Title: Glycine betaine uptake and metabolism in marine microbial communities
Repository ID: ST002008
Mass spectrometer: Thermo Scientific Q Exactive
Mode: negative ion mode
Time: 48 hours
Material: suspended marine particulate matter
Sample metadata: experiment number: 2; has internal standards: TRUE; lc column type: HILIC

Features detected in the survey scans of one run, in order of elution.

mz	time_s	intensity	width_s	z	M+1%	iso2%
254.9264	990	1.3e5	9	-	-	-
132.9835	991	2.3e5	43	-	-	-
166.9568	991	1.6e5	61	-	-	-
196.9353	991	1.4e5	7	-	-	-
61.0101	991	1.7e5	10	-	-	-
173.0827	991	1.7e5	5	-	-	-
129.0912	991	1.2e5	13	-	-	-
131.0354	992	4.3e5	7	-	-	-
134.0351	992	3.5e5	6	-	-	-
129.0548	992	1.4e5	7	-	-	-
338.8964	992	1.2e5	25	-	-	-
300.8948	992	1.1e5	5	-	-	-
189.0778	993	2.1e5	22	-	-	-
166.0537	993	1.3e5	39	-	-	-
60.9743	993	1.2e5	7	-	-	-
265.9105	993	1.2e5	18	-	-	-
184.9375	994	1.7e5	56	-	-	-
98.9657	994	1.1e5	17	-	-	-
61.0170	995	4.5e5	7	-	-	-
61.0036	995	4.2e5	5	-	-	-
312.9022	995	1.8e5	8	-	-	-
227.9907	995	1.4e5	12	-	-	-
112.9983	995	1.3e5	23	-	-	-
60.9672	996	4.2e5	9	-	-	-
227.9945	996	2.1e5	15	-	-	-
289.8975	996	1.4e5	21	-	-	-
253.9029	998	1.4e5	54	-	-	-
196.9355	998	1.3e5	7	-	-	-
339.8711	998	1.3e5	11	-	-	-
186.0782	999	2.6e5	7	-	-	-
92.0495	999	9.0e4	8	-	-	-
75.9935	1000	1.2e5	15	-	-	-
136.0508	1001	5.6e5	4	-	-	-
65.0134	1001	5.5e5	8	-	-	-
92.0243	1001	5.4e5	8	-	-	-
159.0669	1001	3.7e5	7	-	-	-
110.0349	1001	3.2e5	10	-	-	-
162.0667	1001	2.6e5	9	-	-	-
114.0187	1001	1.6e5	18	-	-	-
121.0398	1001	1.4e5	13	-	-	-
